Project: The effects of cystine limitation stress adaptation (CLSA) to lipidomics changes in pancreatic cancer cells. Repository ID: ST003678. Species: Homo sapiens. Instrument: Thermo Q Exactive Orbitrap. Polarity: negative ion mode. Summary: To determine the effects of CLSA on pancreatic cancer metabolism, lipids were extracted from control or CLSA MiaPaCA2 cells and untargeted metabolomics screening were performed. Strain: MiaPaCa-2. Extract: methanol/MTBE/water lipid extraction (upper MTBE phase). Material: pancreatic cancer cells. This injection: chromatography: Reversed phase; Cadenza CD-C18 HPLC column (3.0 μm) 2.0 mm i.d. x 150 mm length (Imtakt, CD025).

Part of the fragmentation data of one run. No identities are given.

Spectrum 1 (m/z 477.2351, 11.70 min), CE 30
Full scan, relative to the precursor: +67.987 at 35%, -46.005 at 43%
[61.9882,100%]
[69.0787,67%]
[69.0807,37%]
[87.0094,50%]
[95.0512,13%]
[101.0254,13%]
[112.9866,14%]
[196.0385,14%]
[318.7496,13%]
[465.4532,13%]

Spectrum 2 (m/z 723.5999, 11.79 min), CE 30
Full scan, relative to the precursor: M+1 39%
[61.9882,4%]
[69.0779,11%]
[69.0798,4%]
[283.2644,100%]
[284.2675,5%]

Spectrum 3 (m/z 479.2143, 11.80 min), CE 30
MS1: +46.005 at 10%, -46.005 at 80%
[61.9883,100%]
[69.0756,85%]
[78.9592,10%]
[99.0463,10%]
[140.9492,8%]
[196.0383,17%]
[294.6927,8%]
[313.9666,9%]
[412.6679,8%]
[450.8080,9%]

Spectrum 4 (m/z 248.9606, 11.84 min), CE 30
[112.9867,100%]
[180.9228,5%]
[181.0493,3%]

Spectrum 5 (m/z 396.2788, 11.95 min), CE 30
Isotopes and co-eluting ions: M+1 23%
[53.9453,10%]
[61.9882,100%]
[68.9684,87%]
[90.9343,15%]
[133.9810,9%]
[153.0639,8%]
[159.0671,10%]
[185.9438,9%]
[191.9470,17%]
[294.7012,9%]

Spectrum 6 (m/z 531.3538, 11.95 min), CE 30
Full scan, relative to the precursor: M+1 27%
[68.9644,100%]
[68.9665,97%]
[88.9224,17%]
[167.0845,18%]
[169.0415,20%]
[217.2008,16%]
[269.1419,17%]
[334.3701,18%]
[414.7276,19%]
[524.0068,19%]

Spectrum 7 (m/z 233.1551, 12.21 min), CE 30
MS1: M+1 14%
[83.0507,2%]
[96.9706,2%]
[164.9578,1%]
[233.1551,100%]

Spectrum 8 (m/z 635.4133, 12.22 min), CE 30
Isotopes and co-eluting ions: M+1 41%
[61.9883,5%]
[85.0079,3%]
[112.9864,4%]
[122.0901,3%]
[311.2020,64%]
[316.1650,3%]
[443.3974,3%]
[503.7722,3%]
[546.0170,3%]
[635.4131,100%]

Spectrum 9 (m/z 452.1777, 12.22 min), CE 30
[61.9882,100%]
[112.9866,22%]
[113.9189,5%]
[159.0589,5%]
[170.8052,6%]
[180.0855,5%]
[194.0330,5%]
[340.8435,6%]
[376.9691,6%]
[441.4079,5%]

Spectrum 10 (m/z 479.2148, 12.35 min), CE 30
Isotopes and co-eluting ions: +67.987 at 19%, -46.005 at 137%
[61.9883,100%]
[87.0094,32%]
[149.8748,21%]
[197.0830,38%]
[216.2161,20%]
[227.0671,18%]
[249.8219,22%]
[260.3147,23%]
[315.0067,21%]
[408.3563,21%]

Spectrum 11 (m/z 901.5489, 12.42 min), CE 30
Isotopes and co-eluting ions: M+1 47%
[78.9594,17%]
[214.1513,11%]
[241.0123,84%]
[299.2592,100%]
[303.2332,61%]
[414.7970,12%]
[435.2510,14%]
[530.6765,11%]
[597.3049,14%]
[901.5438,15%]

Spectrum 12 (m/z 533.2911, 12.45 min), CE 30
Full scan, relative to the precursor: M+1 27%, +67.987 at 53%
[68.9625,18%]
[96.9611,11%]
[112.9867,2%]
[465.3051,100%]
[466.3077,2%]

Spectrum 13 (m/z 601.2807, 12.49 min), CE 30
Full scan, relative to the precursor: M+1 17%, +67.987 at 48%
[59.0490,13%]
[68.8907,45%]
[68.8927,100%]
[292.8718,12%]
[297.0993,12%]
[319.9061,16%]
[356.2278,13%]
[454.7527,12%]
[465.3055,85%]
[495.0430,13%]

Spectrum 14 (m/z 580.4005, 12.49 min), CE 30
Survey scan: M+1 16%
[61.9883,31%]
[68.8887,56%]
[196.2236,5%]
[224.0699,10%]
[319.8471,5%]
[354.7747,5%]
[402.4497,5%]
[516.5537,5%]
[520.3778,100%]
[541.4258,7%]

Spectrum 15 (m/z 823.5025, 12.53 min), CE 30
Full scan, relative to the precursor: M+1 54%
[61.9883,16%]
[78.9593,11%]
[241.0120,72%]
[255.2332,54%]
[269.2119,100%]
[391.2254,20%]
[461.1817,11%]
[756.5464,11%]
[784.0899,11%]
[823.5007,21%]

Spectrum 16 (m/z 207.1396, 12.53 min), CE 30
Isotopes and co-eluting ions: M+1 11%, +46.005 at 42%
[61.9883,8%]
[87.9260,2%]
[103.9213,4%]
[118.9941,8%]
[123.9474,3%]
[162.9838,44%]
[163.0046,5%]
[166.9936,1%]
[186.9999,5%]
[207.1396,100%]

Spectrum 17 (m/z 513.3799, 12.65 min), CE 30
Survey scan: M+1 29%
[61.9882,4%]
[111.0826,100%]
[112.9865,4%]
[173.0826,46%]
[229.1081,18%]
[236.7273,3%]
[247.1188,33%]
[283.2647,75%]
[358.6979,4%]
[370.2018,3%]

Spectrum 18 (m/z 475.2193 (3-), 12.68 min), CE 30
[110.0113,17%]
[112.9866,100%]
[134.6956,18%]
[189.8263,19%]
[310.9961,19%]
[376.0749,19%]
[425.8376,20%]
[435.1974,18%]
[632.7214,20%]
[698.1626,19%]

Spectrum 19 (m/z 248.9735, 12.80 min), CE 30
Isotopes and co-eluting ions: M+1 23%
[103.9213,1%]
[112.9867,22%]
[154.9747,1%]
[248.9735,100%]

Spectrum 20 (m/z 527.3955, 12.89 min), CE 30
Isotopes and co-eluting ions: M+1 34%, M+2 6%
[59.0137,6%]
[61.9882,10%]
[64.0746,5%]
[68.9143,42%]
[68.9164,23%]
[125.0983,86%]
[187.0983,54%]
[243.1239,10%]
[261.1342,40%]
[283.2646,100%]

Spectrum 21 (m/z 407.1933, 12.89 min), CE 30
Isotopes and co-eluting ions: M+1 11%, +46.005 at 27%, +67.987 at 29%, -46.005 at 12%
[61.9882,100%]
[87.0095,25%]
[97.0668,17%]
[155.0725,14%]

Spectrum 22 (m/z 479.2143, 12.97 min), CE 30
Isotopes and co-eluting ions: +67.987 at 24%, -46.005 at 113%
[61.9882,100%]
[69.9016,11%]
[71.0678,12%]
[86.0662,11%]
[87.0090,13%]
[129.8276,13%]
[169.9846,13%]
[247.1182,13%]
[276.8211,13%]
[395.7520,14%]

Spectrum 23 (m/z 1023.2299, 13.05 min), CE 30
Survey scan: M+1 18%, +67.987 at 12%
[136.0353,63%]
[168.1889,68%]
[170.9908,69%]
[256.7574,62%]
[268.1927,68%]
[281.0823,64%]
[382.6840,79%]
[492.3468,100%]

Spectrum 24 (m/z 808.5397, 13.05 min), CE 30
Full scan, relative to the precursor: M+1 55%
[78.9596,9%]
[128.1029,7%]
[163.1474,8%]
[191.2439,8%]
[227.2023,35%]
[255.2334,100%]
[267.1961,9%]
[295.2275,16%]
[734.6655,8%]
[739.1783,7%]

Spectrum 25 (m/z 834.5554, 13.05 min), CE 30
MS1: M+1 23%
[58.9662,7%]
[61.9883,12%]
[78.9595,7%]
[152.9968,8%]
[189.1011,7%]
[201.7675,6%]
[253.2177,100%]
[263.8268,7%]
[281.2488,55%]
[295.2288,12%]

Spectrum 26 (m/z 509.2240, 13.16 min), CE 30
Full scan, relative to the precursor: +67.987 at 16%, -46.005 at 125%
[61.9882,44%]
[68.9587,100%]
[68.9607,42%]
[73.9216,10%]
[79.9577,48%]
[86.9709,9%]
[92.1152,11%]
[456.2247,10%]

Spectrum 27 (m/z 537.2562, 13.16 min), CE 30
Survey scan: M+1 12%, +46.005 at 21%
[59.0497,9%]
[61.9882,23%]
[68.9557,100%]
[112.9868,47%]
[119.8595,9%]
[362.7991,10%]
[382.9236,9%]
[440.6794,11%]

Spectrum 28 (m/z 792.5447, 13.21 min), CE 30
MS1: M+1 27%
[61.9881,8%]
[137.1124,7%]
[230.9766,6%]
[253.2174,100%]
[255.2331,52%]
[269.2121,10%]
[271.2277,23%]
[281.2490,8%]
[363.4476,6%]
[467.4104,6%]

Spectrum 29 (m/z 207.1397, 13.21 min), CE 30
[61.9882,2%]
[87.9262,1%]
[103.9215,1%]
[118.9940,9%]
[139.0022,3%]
[162.9838,35%]
[163.0052,6%]
[166.9935,4%]
[186.9999,5%]
[207.1396,100%]

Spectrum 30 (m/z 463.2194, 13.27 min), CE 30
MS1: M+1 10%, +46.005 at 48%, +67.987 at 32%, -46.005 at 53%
[61.9882,100%]
[87.0095,38%]
[113.0621,43%]
[146.9399,24%]
[181.8117,24%]
[247.9382,22%]
[261.0972,23%]
[273.1344,40%]
[428.8467,26%]
[454.9149,19%]

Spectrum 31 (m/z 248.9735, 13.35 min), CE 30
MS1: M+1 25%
[103.9213,1%]
[112.9867,21%]
[248.9735,100%]

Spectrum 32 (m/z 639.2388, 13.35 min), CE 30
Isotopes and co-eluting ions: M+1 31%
[61.9882,100%]
[64.9263,19%]
[82.8933,19%]
[96.9028,17%]
[164.9351,17%]
[166.1994,17%]
[437.3102,20%]
[599.8558,19%]

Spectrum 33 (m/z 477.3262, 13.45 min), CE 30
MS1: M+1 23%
[61.9882,8%]
[79.9576,3%]
[221.0858,100%]
[222.0894,3%]

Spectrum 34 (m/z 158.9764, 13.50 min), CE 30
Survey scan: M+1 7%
[57.0344,9%]
[97.0305,6%]
[97.0669,24%]
[101.0255,7%]
[102.9898,3%]
[115.0775,7%]
[115.9218,100%]
[116.9219,4%]
[116.9296,2%]
[130.9846,13%]

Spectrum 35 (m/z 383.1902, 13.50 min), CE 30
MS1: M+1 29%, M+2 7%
[59.0136,5%]
[61.9883,17%]
[83.0507,31%]
[99.9269,50%]
[115.9218,41%]
[116.9296,100%]
[238.9938,4%]
[353.1799,9%]
[371.1894,4%]
[383.1899,98%]

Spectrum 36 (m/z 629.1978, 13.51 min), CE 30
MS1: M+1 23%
[58.9903,5%]
[61.9883,100%]
[84.0684,6%]
[223.9641,6%]
[255.1514,6%]
[293.0684,5%]
[358.1115,6%]
[433.7651,6%]
[440.9091,7%]
[611.8355,7%]

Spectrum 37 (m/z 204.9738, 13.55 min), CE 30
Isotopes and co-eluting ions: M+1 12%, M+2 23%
[69.0472,1%]
[79.9575,1%]
[92.9966,1%]
[120.9918,2%]
[140.9980,1%]
[141.0123,3%]
[158.9521,2%]
[160.9680,1%]
[164.9979,1%]
[204.9737,100%]

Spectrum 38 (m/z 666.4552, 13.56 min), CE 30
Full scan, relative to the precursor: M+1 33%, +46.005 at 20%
[61.9882,44%]
[116.9295,47%]
[368.3114,7%]
[373.7026,7%]
[383.1901,100%]
[416.9140,8%]
[457.1072,8%]
[458.3714,8%]
[511.9460,7%]
[590.4888,8%]

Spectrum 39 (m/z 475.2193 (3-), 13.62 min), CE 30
[112.9867,69%]
[113.0617,69%]
[175.2069,63%]
[264.3324,56%]
[385.3152,60%]
[454.5243,57%]
[475.2248,100%]
[512.5396,66%]
[620.0901,59%]
[894.7126,67%]

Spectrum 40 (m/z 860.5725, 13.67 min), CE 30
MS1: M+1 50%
[78.9593,17%]
[227.7613,13%]
[279.2332,92%]
[281.2487,100%]
[293.2124,64%]
[295.2282,41%]
[324.2219,13%]
[482.8462,12%]
[575.4620,13%]
[804.3267,14%]

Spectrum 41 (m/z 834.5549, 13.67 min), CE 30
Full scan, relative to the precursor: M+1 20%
[61.9883,12%]
[69.9803,12%]
[119.8345,12%]
[188.1262,12%]
[255.2333,92%]
[293.2124,100%]
[295.2283,15%]
[492.1854,13%]
[493.3100,13%]
[549.0465,15%]

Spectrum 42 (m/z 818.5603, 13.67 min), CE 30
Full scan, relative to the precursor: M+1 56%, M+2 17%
[78.9595,5%]
[271.2276,22%]
[279.2331,100%]
[281.2487,17%]
[295.2279,5%]
[321.3280,4%]
[519.9229,4%]
[629.6802,5%]
[644.8420,5%]
[647.0820,4%]

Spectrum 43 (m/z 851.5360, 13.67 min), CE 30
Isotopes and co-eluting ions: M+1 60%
[61.9882,17%]
[152.9967,23%]
[223.0016,15%]
[227.7994,12%]
[241.0125,60%]
[255.2331,76%]
[297.2442,100%]
[467.3523,13%]
[527.9665,12%]
[779.8042,13%]

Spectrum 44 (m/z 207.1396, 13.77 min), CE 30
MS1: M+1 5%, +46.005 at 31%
[61.9882,3%]
[103.9214,5%]
[118.9940,11%]
[123.9475,3%]
[139.0021,2%]
[162.9838,43%]
[163.0051,5%]
[166.9934,3%]
[186.9991,5%]
[207.1396,100%]

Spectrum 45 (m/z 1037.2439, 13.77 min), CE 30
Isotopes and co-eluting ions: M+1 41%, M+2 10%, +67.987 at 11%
[71.9495,87%]
[83.8827,88%]
[231.1873,79%]
[286.7125,78%]
[287.9624,90%]
[493.2444,86%]
[545.1348,88%]
[554.6537,81%]
[674.6131,100%]
[792.3629,96%]

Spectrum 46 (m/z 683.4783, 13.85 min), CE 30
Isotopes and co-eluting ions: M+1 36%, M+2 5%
[111.0826,100%]
[112.9868,17%]
[125.0982,89%]
[173.0826,92%]
[187.0982,85%]
[229.1085,45%]
[247.1190,48%]
[261.1344,19%]
[283.2642,74%]
[417.2137,49%]

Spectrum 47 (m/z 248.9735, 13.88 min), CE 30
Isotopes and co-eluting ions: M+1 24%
[103.9213,1%]
[112.9867,22%]
[248.9735,100%]

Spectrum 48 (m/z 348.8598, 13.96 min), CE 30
[61.9883,100%]
[87.0094,26%]
[97.0667,13%]
[99.0462,16%]
[112.9868,21%]
[118.9448,15%]
[129.9766,15%]
[145.0515,46%]
[225.0148,18%]
[338.6603,13%]

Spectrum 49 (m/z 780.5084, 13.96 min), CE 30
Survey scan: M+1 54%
[78.9593,5%]
[83.0508,100%]
[127.0411,15%]
[132.0677,5%]
[145.0516,7%]
[255.2333,65%]
[257.1761,50%]
[415.9990,5%]
[518.0436,5%]
[635.6197,5%]

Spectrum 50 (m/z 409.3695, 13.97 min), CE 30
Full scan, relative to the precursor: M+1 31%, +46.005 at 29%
[61.9883,9%]
[138.0205,1%]
[187.7782,1%]
[224.7945,1%]
[225.8307,1%]
[362.9747,1%]
[396.3227,1%]
[409.3693,100%]

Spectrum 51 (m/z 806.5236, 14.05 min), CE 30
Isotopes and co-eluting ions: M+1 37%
[61.9882,2%]
[81.0350,3%]
[83.0507,100%]
[127.0411,4%]
[145.0516,13%]
[168.0439,4%]
[257.1761,40%]
[281.2490,48%]
[506.3250,3%]
[659.7039,3%]

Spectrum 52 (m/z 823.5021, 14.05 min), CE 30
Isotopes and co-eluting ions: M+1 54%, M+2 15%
[78.9594,18%]
[115.9214,10%]
[143.1355,11%]
[152.9967,18%]
[223.0013,11%]
[241.0122,56%]
[255.2332,100%]
[269.2122,73%]
[553.2798,10%]
[616.5991,12%]

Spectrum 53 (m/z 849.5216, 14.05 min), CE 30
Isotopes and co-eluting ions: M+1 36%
[78.9594,14%]
[112.9867,31%]
[152.9968,12%]
[241.0122,82%]
[250.2604,8%]
[253.2179,12%]
[255.2329,61%]
[295.2281,100%]
[391.2256,10%]
[849.5229,11%]

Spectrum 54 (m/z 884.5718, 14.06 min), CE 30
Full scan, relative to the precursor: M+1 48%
[78.9593,10%]
[168.0437,14%]
[227.7985,17%]
[233.8111,10%]
[255.2333,100%]
[281.2488,65%]
[618.8131,12%]
[652.3447,12%]
[696.4049,11%]
[733.9194,11%]

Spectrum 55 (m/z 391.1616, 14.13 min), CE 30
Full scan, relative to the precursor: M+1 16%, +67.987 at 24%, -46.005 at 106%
[61.9883,51%]
[65.8878,12%]
[87.0093,100%]
[99.0461,15%]
[99.9268,13%]
[112.9868,13%]
[113.0619,28%]
[202.9289,15%]
[266.9857,75%]
[286.9927,56%]

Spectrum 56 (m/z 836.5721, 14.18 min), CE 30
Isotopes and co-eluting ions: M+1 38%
[69.0928,26%]
[123.0202,3%]
[168.0440,12%]
[255.2332,100%]
[295.2284,33%]
[334.0126,3%]
[339.7666,3%]
[380.1065,3%]
[571.7684,4%]
[776.4401,4%]

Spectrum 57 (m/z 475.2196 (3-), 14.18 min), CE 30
[112.9866,100%]
[127.0410,27%]
[143.0720,24%]
[145.0518,27%]
[159.0673,21%]
[287.6286,22%]
[401.4749,21%]
[733.1984,24%]
[1114.6533,24%]
[1158.3765,24%]

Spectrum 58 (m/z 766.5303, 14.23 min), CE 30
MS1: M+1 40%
[61.9882,5%]
[227.2024,22%]
[228.8390,4%]
[243.1971,33%]
[255.2333,100%]
[395.8440,3%]
[468.2740,3%]
[511.2765,3%]
[607.9446,3%]
[714.0093,3%]

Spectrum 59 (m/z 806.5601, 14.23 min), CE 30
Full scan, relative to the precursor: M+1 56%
[61.9882,4%]
[83.0507,14%]
[257.2125,24%]
[267.2331,42%]
[271.2277,15%]
[281.2487,100%]
[283.2433,4%]
[299.2591,21%]
[327.2329,10%]
[649.3820,4%]

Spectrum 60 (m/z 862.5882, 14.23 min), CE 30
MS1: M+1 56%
[78.9595,9%]
[112.9866,3%]
[130.0970,2%]
[168.0441,9%]
[227.8233,3%]
[281.2488,100%]
[295.2284,32%]
[297.2442,3%]
[320.7789,3%]
[592.9266,3%]

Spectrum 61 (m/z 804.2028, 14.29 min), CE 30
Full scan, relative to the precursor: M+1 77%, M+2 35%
[91.0228,27%]
[165.0411,66%]
[166.0415,31%]
[223.0291,50%]
[224.0298,25%]
[281.2480,100%]
[297.2460,31%]
[419.2932,30%]
[439.2940,24%]
[628.8394,28%]

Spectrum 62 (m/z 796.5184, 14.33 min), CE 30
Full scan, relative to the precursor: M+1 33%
[61.9882,11%]
[68.9829,100%]
[68.9849,25%]
[113.0981,17%]
[196.0381,12%]
[255.2333,21%]
[273.2218,11%]
[281.2490,48%]
[475.3265,11%]
[676.5046,11%]

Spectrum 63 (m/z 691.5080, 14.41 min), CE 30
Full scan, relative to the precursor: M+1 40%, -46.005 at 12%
[78.9595,7%]
[83.0507,8%]
[112.9867,12%]
[168.0438,64%]
[255.8837,8%]
[349.6962,7%]
[443.2693,7%]
[583.5598,8%]
[629.0923,7%]
[631.4849,100%]

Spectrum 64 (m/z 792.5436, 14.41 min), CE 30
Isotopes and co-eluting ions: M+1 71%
[61.9883,8%]
[78.9593,7%]
[243.1967,25%]
[247.1630,9%]
[253.2173,100%]
[253.3176,8%]
[255.2330,52%]
[269.2120,25%]
[271.2284,48%]
[281.2487,51%]

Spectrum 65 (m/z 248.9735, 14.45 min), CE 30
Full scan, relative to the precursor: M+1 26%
[112.9867,20%]
[248.9735,100%]

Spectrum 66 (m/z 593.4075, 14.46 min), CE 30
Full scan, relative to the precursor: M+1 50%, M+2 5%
[61.9882,100%]
[71.0135,99%]
[71.9410,98%]
[109.0562,92%]
[127.9212,100%]
[206.0076,89%]
[349.7019,94%]
[379.2963,91%]
[496.0207,97%]

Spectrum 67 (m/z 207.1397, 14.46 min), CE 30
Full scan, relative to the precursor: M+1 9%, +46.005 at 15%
[61.9883,2%]
[92.9967,1%]
[103.9214,4%]
[118.9940,12%]
[139.0024,3%]
[162.9838,43%]
[163.0047,4%]
[166.9933,3%]
[186.9993,6%]
[207.1396,100%]

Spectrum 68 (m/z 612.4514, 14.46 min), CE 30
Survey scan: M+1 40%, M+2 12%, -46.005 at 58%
[61.9882,98%]
[79.0641,18%]
[99.0098,100%]
[112.9866,19%]
[281.8500,14%]
[338.0706,16%]
[353.4132,18%]
[400.8979,16%]
[498.5407,15%]
[522.8538,18%]

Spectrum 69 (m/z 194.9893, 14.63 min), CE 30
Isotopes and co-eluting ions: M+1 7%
[92.9298,4%]
[130.9936,100%]
[131.9969,2%]
[194.9898,2%]

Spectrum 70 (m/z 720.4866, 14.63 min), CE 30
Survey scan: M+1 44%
[61.9882,6%]
[168.0443,5%]
[180.9791,5%]
[195.1749,5%]
[199.1710,100%]
[233.9152,5%]
[234.1867,5%]
[253.2176,88%]
[495.3469,5%]
[706.8065,5%]

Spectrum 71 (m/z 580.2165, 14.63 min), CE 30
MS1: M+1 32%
[61.9882,3%]
[227.9432,2%]
[255.2333,100%]

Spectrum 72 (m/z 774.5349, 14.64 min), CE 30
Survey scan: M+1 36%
[78.9594,4%]
[105.9635,4%]
[166.1157,4%]
[227.9684,4%]
[281.2489,100%]
[295.2281,34%]
[311.8349,4%]
[316.2746,4%]
[373.0631,4%]
[457.9079,4%]

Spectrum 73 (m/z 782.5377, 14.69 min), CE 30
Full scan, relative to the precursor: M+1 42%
[66.9285,7%]
[109.0350,8%]
[181.9391,10%]
[213.7671,10%]
[299.2592,78%]
[303.2331,100%]
[315.0661,8%]
[410.7184,9%]
[504.6679,9%]
[562.7239,11%]

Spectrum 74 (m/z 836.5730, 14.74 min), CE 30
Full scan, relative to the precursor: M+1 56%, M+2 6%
[78.9595,4%]
[89.0549,3%]
[168.0445,3%]
[255.2332,100%]
[281.2484,5%]
[295.2284,28%]
[348.3214,3%]
[554.3202,3%]
[599.2037,3%]
[621.4501,3%]

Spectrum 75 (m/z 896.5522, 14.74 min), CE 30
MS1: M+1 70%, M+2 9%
[93.0579,7%]
[164.8231,7%]
[203.1810,9%]
[239.1418,7%]
[257.2278,30%]
[283.2434,14%]
[301.2176,100%]
[308.7968,9%]
[327.2331,35%]
[754.4172,7%]

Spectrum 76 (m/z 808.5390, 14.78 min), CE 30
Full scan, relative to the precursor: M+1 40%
[78.9594,4%]
[111.0827,11%]
[255.2333,100%]
[285.2069,22%]
[299.2594,5%]
[329.2494,25%]
[331.2647,3%]
[619.9379,3%]
[692.0571,4%]
[757.7186,3%]

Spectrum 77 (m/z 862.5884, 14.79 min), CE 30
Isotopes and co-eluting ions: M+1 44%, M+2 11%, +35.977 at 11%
[78.9594,9%]
[168.0439,11%]
[209.9964,2%]
[255.2334,4%]
[281.2487,100%]
[295.2282,33%]
[367.8452,2%]
[603.8358,2%]
[631.8737,2%]
[817.5300,2%]

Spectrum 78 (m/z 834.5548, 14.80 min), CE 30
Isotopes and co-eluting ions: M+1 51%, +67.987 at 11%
[69.0445,16%]
[69.0465,13%]
[111.0827,10%]
[281.2489,100%]
[285.2080,21%]
[419.3039,3%]
[535.8039,3%]
[594.6577,3%]
[672.5897,3%]
[817.4103,3%]

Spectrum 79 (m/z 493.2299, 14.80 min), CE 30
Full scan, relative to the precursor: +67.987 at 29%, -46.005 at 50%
[57.0860,38%]
[61.9882,87%]
[62.9086,38%]
[87.0095,100%]
[91.0504,36%]
[145.0517,46%]
[267.1116,41%]
[304.7982,52%]
[320.7471,44%]

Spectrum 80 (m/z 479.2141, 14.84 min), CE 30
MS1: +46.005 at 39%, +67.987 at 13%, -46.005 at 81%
[51.9977,14%]
[54.9669,14%]
[61.9883,100%]
[64.9749,13%]
[71.0698,15%]
[71.9871,13%]
[112.9867,26%]
[274.2815,16%]
[295.8753,13%]
[315.0075,16%]

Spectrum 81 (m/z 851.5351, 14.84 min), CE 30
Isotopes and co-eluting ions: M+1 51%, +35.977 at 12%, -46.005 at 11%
[72.9069,9%]
[152.9968,12%]
[192.0266,10%]
[234.1166,9%]
[241.0123,47%]
[255.2330,45%]
[297.2439,100%]
[307.1648,9%]
[524.7001,12%]
[851.5294,14%]

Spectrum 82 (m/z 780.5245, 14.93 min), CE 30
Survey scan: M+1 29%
[58.0334,82%]
[113.0981,100%]
[138.8756,71%]
[217.0718,78%]
[227.8147,97%]
[241.0105,87%]
[301.3471,97%]
[535.8614,95%]
[567.8210,82%]
[707.8313,92%]

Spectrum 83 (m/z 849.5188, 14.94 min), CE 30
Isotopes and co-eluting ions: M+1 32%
[69.9914,34%]
[78.9592,8%]
[241.0124,39%]
[255.2330,62%]
[281.2495,9%]
[295.2281,100%]
[514.5701,9%]
[525.9885,8%]
[692.6585,9%]
[849.5226,11%]

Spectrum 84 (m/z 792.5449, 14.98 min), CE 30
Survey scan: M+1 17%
[77.8921,9%]
[132.1180,9%]
[144.1884,9%]
[189.1342,11%]
[212.8286,10%]
[215.8961,9%]
[255.2327,59%]
[269.2122,100%]
[374.9818,8%]
[733.4973,13%]

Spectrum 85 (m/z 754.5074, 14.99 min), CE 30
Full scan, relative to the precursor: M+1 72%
[61.9882,28%]
[78.9594,25%]
[91.0576,24%]
[113.0982,100%]
[140.0126,29%]
[196.0386,25%]
[247.2935,27%]
[292.3275,25%]
[317.2123,81%]
[436.2842,29%]

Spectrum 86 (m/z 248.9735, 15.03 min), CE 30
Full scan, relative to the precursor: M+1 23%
[112.9867,20%]
[228.9902,1%]
[248.9735,100%]

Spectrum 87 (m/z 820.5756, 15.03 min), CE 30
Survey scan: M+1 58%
[255.2332,21%]
[271.2281,40%]
[281.2488,100%]
[297.2438,5%]
[507.7963,4%]

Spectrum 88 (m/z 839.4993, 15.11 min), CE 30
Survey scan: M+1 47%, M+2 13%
[78.9594,18%]
[83.0507,100%]
[152.9968,33%]
[223.0019,20%]
[241.0124,75%]
[257.1761,39%]
[283.2644,93%]
[419.2570,25%]
[581.3105,16%]
[839.4954,15%]

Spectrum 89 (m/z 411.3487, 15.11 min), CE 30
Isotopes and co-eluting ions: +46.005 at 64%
[61.9883,3%]
[90.9408,2%]
[125.0982,100%]
[126.1014,2%]
[187.0982,3%]
[211.2591,2%]
[248.7409,2%]
[294.3200,2%]
[411.3487,20%]

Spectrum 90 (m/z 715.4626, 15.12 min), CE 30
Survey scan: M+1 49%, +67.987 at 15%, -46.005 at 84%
[56.9063,51%]
[198.9752,60%]
[218.8839,51%]
[219.1892,48%]
[221.8186,46%]
[366.2001,63%]
[407.2235,56%]
[439.0574,58%]
[612.3858,100%]
[676.3211,59%]

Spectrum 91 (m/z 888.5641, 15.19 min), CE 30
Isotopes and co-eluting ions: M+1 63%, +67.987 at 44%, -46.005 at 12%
[61.9882,2%]
[65.0910,3%]
[87.0093,3%]
[110.0546,3%]
[111.9695,3%]
[112.9867,100%]
[119.8998,2%]
[281.2492,5%]
[292.2347,3%]
[642.6144,3%]

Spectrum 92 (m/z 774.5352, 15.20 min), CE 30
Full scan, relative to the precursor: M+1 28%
[78.9594,7%]
[140.0127,7%]
[278.8161,6%]
[281.2488,100%]
[295.2279,80%]
[302.8840,6%]
[553.6438,6%]

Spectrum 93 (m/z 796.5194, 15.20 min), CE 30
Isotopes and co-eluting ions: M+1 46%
[155.0732,16%]
[163.1500,13%]
[227.2024,100%]
[227.8122,23%]
[238.9880,13%]
[281.2491,49%]
[317.2127,14%]
[369.9048,13%]
[515.2258,13%]
[552.8168,14%]

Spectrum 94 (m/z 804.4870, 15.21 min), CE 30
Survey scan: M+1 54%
[78.9595,30%]
[152.9968,100%]
[227.8405,8%]
[253.2173,73%]
[281.2492,7%]
[327.2335,54%]
[334.0988,7%]
[502.3599,8%]
[559.8257,7%]
[752.3248,8%]

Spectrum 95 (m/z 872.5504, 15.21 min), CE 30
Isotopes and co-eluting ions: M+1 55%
[96.9611,14%]
[155.0287,17%]
[225.9242,13%]
[227.8540,21%]
[277.2178,95%]
[301.2178,71%]
[303.2327,100%]
[310.2311,14%]
[327.2333,31%]
[639.7566,17%]

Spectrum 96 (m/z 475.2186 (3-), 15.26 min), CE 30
[99.0463,33%]
[112.4995,22%]
[112.9867,100%]
[115.8515,22%]
[296.0940,23%]
[347.7165,22%]
[429.2142,22%]
[458.6794,24%]
[637.8525,23%]
[679.5447,22%]

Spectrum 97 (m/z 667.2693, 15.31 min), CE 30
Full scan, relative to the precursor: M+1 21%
[61.9882,100%]
[137.9297,2%]
[192.0708,2%]
[257.2926,2%]
[368.9931,2%]
[427.8804,2%]
[465.8100,2%]
[504.9268,3%]
[514.5660,2%]

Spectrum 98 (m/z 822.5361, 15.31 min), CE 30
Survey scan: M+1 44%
[61.9882,3%]
[82.0166,3%]
[215.8200,3%]
[253.2177,100%]
[255.2331,13%]
[276.1307,3%]
[281.2485,7%]
[282.2526,5%]
[301.2177,19%]
[501.7384,4%]

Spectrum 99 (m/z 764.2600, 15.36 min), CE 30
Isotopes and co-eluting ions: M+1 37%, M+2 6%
[115.9217,100%]
[129.8600,11%]
[158.9761,19%]
[255.2323,13%]
[405.6589,11%]
[423.2073,10%]
[544.1479,10%]
[609.7963,10%]
[620.5305,9%]
[637.5347,11%]

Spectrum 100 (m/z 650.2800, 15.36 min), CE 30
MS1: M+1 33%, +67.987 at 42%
[53.3246,10%]
[66.6747,10%]
[68.6411,9%]
[97.2607,100%]
[110.5518,11%]
[113.2910,11%]
[150.5085,11%]
[282.5427,11%]
[292.4460,12%]
[327.9469,10%]
